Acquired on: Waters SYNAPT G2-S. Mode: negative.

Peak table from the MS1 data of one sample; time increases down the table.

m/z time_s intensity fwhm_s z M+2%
470.087 76 1.4e3 6 - -
117.055 76 1.3e3 7 - -
343.063 76 1.0e3 8 - -
323.094 76 8.4e2 5 - -
183.027 76 7.8e2 9 - -
103.003 76 7.8e2 7 - -
306.059 76 6.9e2 5 - -
136.040 76 6.5e2 5 - -
140.070 76 6.2e2 7 - -
217.987 76 6.0e2 8 - -
203.018 76 4.6e2 5 - -
202.070 77 3.6e3 6 - -
481.064 77 3.3e3 6 - -
320.932 77 2.3e3 7 1 -
243.096 77 2.2e3 7 - -
101.024 77 2.2e3 5 - -
336.906 77 1.9e3 7 - -
308.095 77 1.4e3 4 - -
231.990 77 1.3e3 7 - -
134.046 77 1.3e3 4 - -
298.950 77 1.0e3 6 - -
139.039 77 7.7e2 6 - -
226.986 77 6.6e2 12 - -
133.049 77 6.5e2 6 - -
158.081 77 6.4e2 6 - -
295.125 77 6.1e2 8 - -
392.055 77 4.7e2 7 - -
275.073 77 4.3e2 10 - -
124.016 77 3.3e2 9 - -
657.088 79 2.5e3 4 - -
258.990 79 2.3e3 5 - -
281.026 79 2.0e3 4 - -
303.028 79 1.1e3 7 - -
130.087 79 9.4e2 6 - -
179.034 79 5.7e2 7 - -
206.048 79 4.7e2 8 - -
338.085 79 3.2e2 11 - -
383.115 80 3.0e3 7 - -
250.037 80 1.4e3 6 - -
135.030 80 1.4e3 7 - -
381.012 80 8.6e2 6 - -
471.919 80 6.9e2 6 - -
340.063 80 4.5e2 16 - -
186.076 81 2.7e3 8 - -
283.066 81 2.2e3 3 - -
359.069 81 1.2e3 6 - -
147.065 81 1.2e3 14 - -
246.003 81 8.8e2 13 - -
114.092 81 7.8e2 5 - -
218.011 81 4.7e2 5 - -
273.060 81 4.5e2 5 - -
203.055 81 3.1e2 4 - -
247.001 81 2.4e2 8 - -
191.091 81 2.2e2 7 - -
108.045 82 2.9e3 7 - -
142.087 82 1.2e3 5 - -
141.019 82 9.5e2 5 - -
248.969 82 9.4e2 4 - -
512.059 82 7.2e2 5 1 -
154.014 82 5.6e2 5 - -
169.014 82 4.6e2 12 - -
110.025 82 4.0e2 4 - -
281.087 83 1.2e3 3 - -
155.034 83 6.2e2 5 - -
130.022 83 6.1e2 10 - -
343.912 83 5.2e2 24 - -
252.053 84 2.8e3 4 - -
663.124 84 1.5e3 5 - -
213.086 84 1.4e3 4 - -
497.109 84 9.6e2 4 - -
402.047 84 6.9e2 4 - -
269.124 84 6.4e2 5 - -
363.035 84 3.4e2 4 - -
410.068 84 3.3e2 9 - -
144.066 85 3.7e3 4 - -
326.048 85 3.2e3 4 - -
379.028 85 1.3e3 3 - -
432.121 85 1.1e3 4 - -
278.068 85 1.1e3 7 - -
301.100 85 8.1e2 6 - -
102.056 85 7.5e2 5 - -
512.063 85 5.2e2 11 - -
100.077 85 4.8e2 11 - -
202.107 85 3.7e2 5 - -
515.057 85 3.5e2 6 - -
397.025 86 2.2e3 8 - -
493.077 86 2.2e3 4 - -
367.030 86 2.0e3 4 - -
481.101 86 1.8e3 4 - -
188.092 86 7.0e2 3 - -
202.017 86 5.2e2 4 - -
339.052 86 2.9e2 5 - -
417.006 87 4.4e3 5 - -
263.021 87 4.1e3 5 - -
170.045 87 3.0e3 5 - -
424.033 87 2.9e3 6 1 -
126.055 87 1.9e3 5 - -
250.037 87 1.2e3 4 - -
341.106 87 1.1e3 9 - -
345.137 87 9.6e2 6 - -
